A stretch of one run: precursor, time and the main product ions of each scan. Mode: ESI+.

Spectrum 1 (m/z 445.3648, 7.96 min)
445.362	100
409.348	22
427.354	21
443.324	18
219.140	16
225.162	16
201.125	16
428.347	14
427.276	13
287.206	13

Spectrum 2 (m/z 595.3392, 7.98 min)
595.338	100
539.273	6
540.282	2
592.367	2
541.282	2
257.020	2
593.462	2
211.150	1
593.423	1
279.241	1

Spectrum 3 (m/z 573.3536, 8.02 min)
255.014	100
209.009	82
365.148	57
338.109	55
236.979	51
211.021	51
571.421	49
261.095	48
190.986	47
257.015	45

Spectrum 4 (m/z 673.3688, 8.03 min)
407.204	100
671.495	57
544.238	41
408.207	39
671.442	39
215.168	32
99.082	32
407.241	32
620.406	32
656.448	30

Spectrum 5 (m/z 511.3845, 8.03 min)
451.340	100
452.364	81
175.145	68
203.187	55
189.166	51
281.226	47
509.369	42
247.179	41
187.149	38
215.175	32

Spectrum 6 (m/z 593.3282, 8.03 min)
591.340	100
381.165	75
591.410	74
492.355	66
184.204	60
318.174	60
310.308	55
141.089	53
257.085	49
145.102	48

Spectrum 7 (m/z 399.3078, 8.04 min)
273.233	100
383.331	83
186.984	77
273.150	76
297.239	76
177.165	74
149.125	72
397.316	69
279.222	64
365.156	64

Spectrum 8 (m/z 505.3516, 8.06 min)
505.347	100
503.382	22
366.153	14
461.350	12
241.110	12
377.359	10
291.244	8
423.331	8
449.277	8
464.308	8

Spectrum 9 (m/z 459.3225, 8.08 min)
459.324	100
457.306	5
235.231	4
135.114	3
159.102	3
161.141	3
229.155	3
409.289	3
457.370	3
131.076	3

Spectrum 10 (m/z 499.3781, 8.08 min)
499.371	100
459.316	93
460.327	60
497.373	14
95.053	14
497.330	13
257.046	12
459.224	12
457.311	12
497.282	11

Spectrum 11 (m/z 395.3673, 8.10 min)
111.113	100
133.097	85
159.120	70
145.106	69
187.150	68
99.117	66
161.131	64
119.086	61
159.101	53
377.301	53

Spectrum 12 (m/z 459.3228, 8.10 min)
459.320	100
457.365	56
439.352	50
421.345	32
424.401	24
175.143	23
347.274	19
95.083	19
440.367	17
253.183	16

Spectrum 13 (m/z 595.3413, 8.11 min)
595.346	100
117.091	8
255.134	6
173.141	6
165.091	5
310.292	5
165.114	5
179.114	5
271.246	5
539.284	5

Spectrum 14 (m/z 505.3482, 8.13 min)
463.352	100
309.311	76
223.142	74
259.202	74
503.324	68
402.346	64
284.185	62
503.391	61
471.266	58
133.104	52

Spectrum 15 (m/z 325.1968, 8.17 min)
325.197	100
285.281	59
267.269	17
303.286	16
323.206	12
191.154	9
109.104	9
303.267	8
303.308	7
103.077	7

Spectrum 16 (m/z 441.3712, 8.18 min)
439.307	100
309.259	51
439.375	49
191.187	48
193.151	48
135.110	46
167.132	44
128.140	44
181.017	44
411.368	41

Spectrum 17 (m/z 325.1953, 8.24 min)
325.194	100
173.136	13
97.065	12
186.219	11
186.193	9
323.346	9
109.102	9
269.134	8
287.281	8
323.212	8

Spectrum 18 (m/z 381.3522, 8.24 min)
200.150	100
213.165	95
222.191	67
175.144	65
183.116	64
159.114	58
233.218	55
279.986	54
261.261	44
173.134	39

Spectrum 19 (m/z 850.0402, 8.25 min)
808.002	100
451.945	30
848.456	26
807.890	26
443.263	25
847.613	23
655.982	20
284.191	19
284.141	19
532.373	19

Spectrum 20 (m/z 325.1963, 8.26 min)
325.195	100
267.220	18
85.024	10
149.061	10
165.126	9
269.111	8
179.132	7
307.238	6
135.106	6
323.220	6

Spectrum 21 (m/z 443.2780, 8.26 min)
443.275	100
441.367	7
287.188	6
321.239	6
407.352	6
143.073	6
145.097	5
241.158	5
109.064	5
241.216	5

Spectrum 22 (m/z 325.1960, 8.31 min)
325.200	100
155.000	11
227.140	9
286.284	9
154.160	8
267.263	7
288.276	7
323.307	7
323.263	6
269.127	5

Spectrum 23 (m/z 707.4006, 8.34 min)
707.401	100
365.134	40
117.091	38
233.169	28
115.075	25
651.326	22
175.134	20
291.212	19
231.153	15
333.035	14

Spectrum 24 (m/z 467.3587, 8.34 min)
467.355	100
465.385	58
465.349	51
450.401	29
111.120	22
426.306	18
375.312	18
362.088	17
449.368	17
207.145	16

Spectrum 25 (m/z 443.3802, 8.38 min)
231.217	100
123.117	71
425.372	69
125.094	67
265.212	46
127.111	45
426.377	45
161.126	43
283.166	43
376.437	43

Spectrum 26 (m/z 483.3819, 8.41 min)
481.363	100
97.068	96
217.177	81
213.161	71
211.135	61
223.056	50
231.207	47
183.094	44
292.216	41
245.235	40

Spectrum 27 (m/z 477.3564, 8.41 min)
477.355	100
143.078	17
475.384	16
95.091	16
163.114	15
139.064	15
93.068	11
274.994	11
295.183	10
419.337	10

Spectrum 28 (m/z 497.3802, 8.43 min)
497.379	100
495.314	24
125.101	15
143.072	14
195.135	14
131.069	14
495.366	13
183.094	12
338.325	12
477.448	12

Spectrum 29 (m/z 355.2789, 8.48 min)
353.258	100
203.140	98
125.133	91
340.340	91
240.068	86
191.187	83
183.139	81
257.184	78
157.086	41
332.309	35

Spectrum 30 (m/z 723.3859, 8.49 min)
723.393	100
667.330	10
611.256	9
481.127	7
721.520	6
521.262	5
721.431	5
555.211	5
721.467	4
537.166	4

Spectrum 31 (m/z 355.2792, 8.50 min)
355.284	100
222.057	14
100.082	13
339.285	13
331.320	12
353.259	12
309.307	11
169.096	11
294.301	9
187.110	9

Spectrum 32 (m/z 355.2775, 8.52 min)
355.281	100
293.227	14
337.345	12
217.215	8
353.301	7

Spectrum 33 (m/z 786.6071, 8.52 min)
750.596	100
750.555	89
260.222	82
260.238	80
783.444	78
783.601	78
588.531	67
751.585	66
589.541	57
243.211	51

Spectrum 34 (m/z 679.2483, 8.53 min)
365.132	100
337.097	39
366.123	16
677.442	15
365.070	14
227.125	12
338.080	10
389.273	10
251.176	9
301.247	9

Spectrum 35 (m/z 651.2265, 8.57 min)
337.103	100
338.111	22
649.397	12
407.360	10
637.476	9
649.339	8
353.209	8
137.108	7
195.147	7
223.202	7

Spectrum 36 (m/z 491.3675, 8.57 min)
491.362	100
209.097	18
373.296	17
121.086	16
347.300	14
489.316	13
267.256	13
185.124	12
157.128	12
235.078	12

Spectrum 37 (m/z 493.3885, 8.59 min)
491.354	100
451.341	69
493.387	67
207.098	33
189.096	25
151.067	22
179.054	21
209.118	20
470.389	19
307.200	17

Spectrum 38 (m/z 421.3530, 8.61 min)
180.987	100
239.146	56
97.061	55
295.220	51
121.099	49
217.131	49
125.040	46
236.971	46
161.130	45
136.111	43

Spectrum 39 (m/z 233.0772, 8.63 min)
233.075	100
190.902	4

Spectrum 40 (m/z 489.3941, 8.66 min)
487.356	100
235.143	21
468.078	19
247.250	17
411.201	17
251.113	13
294.216	12
313.235	12
487.132	12
237.129	11

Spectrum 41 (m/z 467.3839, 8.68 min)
467.380	100
465.388	30
124.089	16
465.328	9
229.027	9
111.077	9
205.194	9
222.148	8
219.185	8
437.332	8

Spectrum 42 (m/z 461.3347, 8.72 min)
461.336	100
109.101	58
120.088	30
254.112	28
367.321	27
219.211	25
459.395	25
189.140	24
191.093	24
365.290	22

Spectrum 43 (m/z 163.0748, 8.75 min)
163.075	100
105.022	14

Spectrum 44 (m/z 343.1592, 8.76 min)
163.074	100
105.033	31
341.108	29
163.044	26
341.273	13
163.024	11
323.192	11
163.153	4

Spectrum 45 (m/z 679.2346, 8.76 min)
365.136	100
677.465	20
337.091	17
366.145	14
338.095	12
193.126	11
675.504	11
308.174	9
268.276	9
156.094	8

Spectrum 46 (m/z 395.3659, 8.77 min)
139.108	100
393.351	45
145.099	42
239.215	34
241.183	29
337.100	27
121.090	25
163.094	25
257.164	23
170.988	23

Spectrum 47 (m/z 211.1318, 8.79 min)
211.129	100
175.116	36
149.061	35
193.119	32
95.087	19
131.077	17
151.102	16
99.046	14
113.055	11
95.042	11

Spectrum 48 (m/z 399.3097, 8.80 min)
339.321	100
209.125	39
233.204	38
397.342	32
230.205	32
298.292	32
198.177	31
221.085	31
397.242	31
163.154	30

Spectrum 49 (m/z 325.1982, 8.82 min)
307.202	100
269.139	78
189.162	69
267.159	47
323.189	38
136.946	23
189.089	21

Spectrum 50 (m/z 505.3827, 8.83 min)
505.384	100
503.397	23
199.138	19
485.257	17
159.120	16
247.259	16
191.109	15
267.131	13
157.162	12
325.194	11

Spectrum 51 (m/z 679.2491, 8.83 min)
365.134	100
337.106	72
366.133	21
338.112	15
676.481	13
193.103	10
157.095	10
583.472	9
677.455	8
677.503	8

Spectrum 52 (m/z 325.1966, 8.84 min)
325.199	100
284.270	7
307.152	7
269.127	6

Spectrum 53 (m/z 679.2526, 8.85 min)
365.141	100
337.104	42
366.142	15
338.095	13
663.458	10
309.255	10
677.516	9
88.059	8
395.236	8
101.092	7

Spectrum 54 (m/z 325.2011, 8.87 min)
195.103	100
269.149	89
238.874	79
97.104	69
189.062	46

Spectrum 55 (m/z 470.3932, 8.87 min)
429.376	100
394.347	32
430.368	27
430.301	26
430.335	26
430.399	22
257.187	22
447.322	20
143.066	19
243.215	19

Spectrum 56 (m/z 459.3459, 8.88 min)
177.089	100
97.065	85
310.292	62
231.210	60
301.281	54
401.349	54
164.149	49
407.191	47
175.127	46
171.014	45

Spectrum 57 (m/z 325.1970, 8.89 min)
325.200	100
97.102	12
267.136	11
141.065	9
197.117	9
323.137	9
309.211	7
323.071	6

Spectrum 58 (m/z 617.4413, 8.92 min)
617.437	100
615.395	29
615.500	17
107.061	15
414.393	14
165.098	14
272.064	12
335.286	12
583.423	12
397.325	12

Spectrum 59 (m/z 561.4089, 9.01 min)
561.409	100
255.232	36
185.163	31
325.203	27
191.102	25
559.393	25
319.114	23
147.033	22
197.092	21
301.160	21

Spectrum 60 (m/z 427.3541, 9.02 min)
427.350	100
409.314	59
409.343	48
229.163	41
410.343	41
173.099	38
215.140	28
391.131	27
173.133	27
329.264	26

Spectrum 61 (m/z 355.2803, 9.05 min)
355.282	100
355.238	26
355.195	12
354.770	12
355.336	12

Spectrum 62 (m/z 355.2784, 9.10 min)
161.136	100
167.110	73
240.066	72
223.049	60
241.162	60
222.038	47
201.114	44
239.187	40

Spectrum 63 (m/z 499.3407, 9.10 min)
499.337	100
496.405	11
245.136	7
119.069	6
217.153	4
283.145	4
316.160	4
334.308	4
380.099	3
261.117	3

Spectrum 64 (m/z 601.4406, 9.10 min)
317.173	100
601.439	76
318.175	28
599.461	11
319.188	11
318.127	10
173.121	10
283.260	10
183.095	9
598.382	9

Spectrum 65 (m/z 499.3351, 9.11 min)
499.334	100
497.353	10
439.320	8
125.094	6
213.115	6
131.074	6
496.390	6
426.784	6
215.079	5
365.326	5

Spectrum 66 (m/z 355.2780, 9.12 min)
355.276	100
226.099	13
163.048	13
310.308	12
222.045	12
159.110	9
337.161	8

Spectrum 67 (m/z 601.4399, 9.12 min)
317.170	100
601.434	64
318.172	14
411.365	12
598.467	12
365.133	11
124.086	9
170.120	8
255.227	8
261.113	7

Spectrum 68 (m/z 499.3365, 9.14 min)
135.086	100
255.240	84
323.302	81
167.144	73
479.321	72
263.176	71
497.420	70
324.334	67
356.339	67
443.397	67

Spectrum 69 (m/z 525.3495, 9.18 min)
525.357	100
522.366	18
193.117	17
251.197	17
239.091	16
95.075	16
211.131	16
213.054	16
383.286	16
243.133	15

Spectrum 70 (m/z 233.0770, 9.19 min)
233.077	100
211.501	5

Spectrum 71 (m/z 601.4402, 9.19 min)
601.443	100
317.169	97
411.364	31
318.173	23
412.374	15
599.430	15
319.172	11
599.485	9
598.480	9
365.137	8

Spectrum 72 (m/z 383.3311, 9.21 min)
383.329	100
247.239	22
235.210	22
83.073	16
327.058	16
171.115	15
249.173	15
339.308	14
338.346	13
299.264	12

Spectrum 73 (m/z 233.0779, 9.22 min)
173.088	100
191.905	90

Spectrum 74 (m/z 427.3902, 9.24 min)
95.086	100
409.389	95
207.202	81
121.101	77
161.128	77
219.174	76
201.160	74
193.191	72
173.134	68
233.191	68

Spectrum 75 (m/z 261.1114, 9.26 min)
261.112	100
149.098	18

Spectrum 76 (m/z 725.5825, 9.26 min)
725.586	100
723.570	50
307.263	11
175.129	5
213.156	5
313.118	4
722.546	4
253.142	4
231.161	4
308.257	4

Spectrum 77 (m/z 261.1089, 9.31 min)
252.103	100
141.090	60

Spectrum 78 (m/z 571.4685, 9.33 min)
411.360	100
412.369	29
413.368	8
261.142	6
411.280	5
337.097	3
137.124	3
213.161	2
365.139	2
261.072	2

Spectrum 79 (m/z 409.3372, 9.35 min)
409.343	100
373.251	28
273.256	25
253.145	18
393.427	18
241.156	17
269.166	16
271.197	16
285.116	15
163.154	15

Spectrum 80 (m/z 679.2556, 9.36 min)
365.135	100
337.102	81
366.137	19
338.098	15
283.263	14
677.586	10
364.990	9
677.510	8
283.231	7
367.141	7

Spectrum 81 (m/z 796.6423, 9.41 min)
796.631	100
227.195	27
175.129	9
793.601	9
133.085	8
793.412	6
291.208	6
315.266	6
99.081	5
176.144	5

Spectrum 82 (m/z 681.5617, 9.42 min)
681.563	100
365.133	63
679.549	50
337.100	35
366.134	32
309.277	9
365.073	7
367.150	6
679.384	5
399.298	5

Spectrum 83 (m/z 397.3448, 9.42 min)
395.367	100
133.101	56
395.334	55
131.084	42
159.117	42
217.178	38
124.117	35
205.187	35
248.243	35
247.252	34

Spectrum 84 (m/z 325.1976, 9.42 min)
325.199	100
261.892	17
213.145	15
323.163	15
213.048	12
179.071	12
259.889	11
323.221	11
207.206	7
165.081	5

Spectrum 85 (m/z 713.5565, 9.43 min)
713.562	100
447.286	13
175.128	13
117.089	11
115.079	11
711.511	8
273.197	8
313.203	8
389.270	8
507.330	7

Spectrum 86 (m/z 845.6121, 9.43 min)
845.613	100
296.261	27
682.613	26
842.660	23
843.626	22
217.201	21
261.223	16
456.260	16
841.641	16
795.554	15

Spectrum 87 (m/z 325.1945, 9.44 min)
325.193	100
120.914	24
289.140	19
232.110	16
281.229	16
230.099	14
262.893	12
210.887	9
280.912	8

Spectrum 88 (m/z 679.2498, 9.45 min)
365.128	100
337.106	80
283.260	60
677.532	32
366.139	28
676.602	28
365.071	13
284.264	13
677.474	13
676.508	12

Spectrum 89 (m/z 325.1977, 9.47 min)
325.193	100
187.149	16
105.064	14
138.980	11
173.944	10
307.249	10
192.862	5
218.003	4

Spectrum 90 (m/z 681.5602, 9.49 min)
681.555	100
365.136	34
337.104	23
679.549	21
366.145	8
338.116	7
337.073	4
678.529	4
309.268	3
284.224	3

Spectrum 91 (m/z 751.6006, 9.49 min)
751.606	100
227.201	10
284.267	5
262.252	5
749.547	5
177.057	3
469.298	3
233.199	3
347.165	3
227.143	3

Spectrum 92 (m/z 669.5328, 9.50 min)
669.525	100
233.158	8
227.190	6
215.178	5
355.083	4
326.199	4
365.120	4
197.189	4
667.545	4
243.108	3

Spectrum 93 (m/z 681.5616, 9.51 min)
681.565	100
365.139	40
337.107	21
679.524	15
366.131	10
338.113	5
309.281	4
365.031	3
401.236	3
217.113	3

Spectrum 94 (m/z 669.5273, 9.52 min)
669.526	100
325.196	6
365.129	6
166.093	5
469.355	4
307.138	4
233.147	3
667.488	3
323.251	3
227.191	3

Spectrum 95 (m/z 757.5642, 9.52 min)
755.578	100
754.562	94
411.362	59
445.236	57
561.290	51
755.650	46
262.244	46
345.175	45
347.246	43
305.229	40

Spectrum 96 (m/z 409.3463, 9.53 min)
409.342	100
269.189	28
215.144	28
196.225	22
270.195	20
202.133	20
84.075	18
209.118	17
368.399	17
97.085	16

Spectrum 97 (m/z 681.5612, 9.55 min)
681.562	100
365.136	35
337.103	23
366.139	14
679.546	6
338.105	5
309.252	3
679.464	3
366.098	3
367.138	3

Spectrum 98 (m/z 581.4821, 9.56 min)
581.478	100
299.252	58
579.482	47
263.220	41
264.263	35
563.483	32
281.255	30
300.158	29
300.258	21
282.239	20

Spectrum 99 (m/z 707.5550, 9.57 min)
365.138	100
227.199	43
117.093	29
366.129	28
705.540	20
228.205	20
283.259	20
284.268	19
705.502	19
233.169	17

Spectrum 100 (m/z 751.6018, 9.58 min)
751.604	100
284.262	4
283.275	3
411.365	3
262.250	3
309.285	3
283.244	3
748.621	2
531.368	2
229.058	2

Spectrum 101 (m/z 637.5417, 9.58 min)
635.520	100
635.478	40
310.332	34
634.432	32
225.057	30
337.093	29
212.155	28
153.131	26
307.238	26
325.138	25

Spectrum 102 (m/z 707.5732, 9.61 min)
707.582	100
365.137	57
366.129	11
284.249	7
283.251	5
227.195	5
163.142	5
176.139	4
703.592	4
227.163	4

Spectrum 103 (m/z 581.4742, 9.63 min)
581.476	100
411.366	20
562.526	16
562.487	16
262.243	10
563.518	9
250.234	9
412.384	7
298.241	6
300.272	6

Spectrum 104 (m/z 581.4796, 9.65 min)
262.236	100
562.527	85
267.153	58
563.490	44
562.464	31
280.261	27
250.253	25
263.244	24
262.197	23
376.120	22

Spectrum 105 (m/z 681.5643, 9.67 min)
681.562	100
365.140	14
337.107	11
366.138	8
338.104	4
284.259	3
401.239	2
309.276	2
679.463	2
337.036	2

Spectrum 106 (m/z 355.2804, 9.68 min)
186.973	100
353.243	19

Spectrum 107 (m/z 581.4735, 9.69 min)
581.475	100
262.245	11
562.513	4
229.206	4
250.916	3
251.153	3
295.229	2
293.212	2
280.256	2
219.216	2

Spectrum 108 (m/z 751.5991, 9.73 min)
751.599	100
337.106	10
161.131	4
748.677	4
309.273	4
262.239	4
133.089	4
251.229	3
177.117	3
263.083	3

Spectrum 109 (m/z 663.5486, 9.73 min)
663.558	100
227.184	19
283.266	15
661.512	14
207.127	9
345.248	8
284.276	7
167.100	7
297.207	7
228.208	6

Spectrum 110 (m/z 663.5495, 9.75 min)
663.552	100
283.265	17
284.256	15
661.541	13
227.200	12
365.147	9
284.276	8
661.501	7
310.277	6
255.218	6

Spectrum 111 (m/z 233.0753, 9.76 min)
233.075	100
177.161	13

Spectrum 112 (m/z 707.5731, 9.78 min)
707.579	100
365.129	15
366.141	3
310.286	2
175.138	2
495.244	1
607.358	1
106.071	1
705.561	1
163.098	1

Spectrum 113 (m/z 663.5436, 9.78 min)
663.552	100
284.266	11
661.514	9
227.203	9
183.214	7
661.450	6
660.476	6
351.218	5
325.226	5
405.324	5

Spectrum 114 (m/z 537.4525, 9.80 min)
537.446	100
535.500	7
534.803	5
99.043	5
299.316	4
489.815	4
81.073	4
155.107	3
381.782	3
535.344	3

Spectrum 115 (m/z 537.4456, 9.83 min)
537.448	100
409.089	7
97.098	7
264.259	7
265.252	6
257.227	5
274.794	5
309.286	5
140.106	5
315.280	5

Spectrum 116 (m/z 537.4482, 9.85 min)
264.271	100
337.099	74
265.287	51
252.260	49
175.014	45
359.013	45
520.528	44
123.118	43
454.979	42
521.487	42

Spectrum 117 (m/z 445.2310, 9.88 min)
443.330	100
315.104	49
343.168	41
233.074	24
389.163	22
85.102	22
315.076	20
258.994	19
179.071	18
430.047	17

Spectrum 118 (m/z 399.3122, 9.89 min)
337.091	100
397.274	90
376.174	84
270.826	78
397.194	75
397.393	71
337.307	61

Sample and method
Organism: Homo sapiens
Acquired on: maXis
Sample: treatment: decomposition of donor body outdoors; material: skin swab; clinical group: deceased; extract: 80% methanol; method: reverse phase C18, positive ESI, maXis II
Dataset: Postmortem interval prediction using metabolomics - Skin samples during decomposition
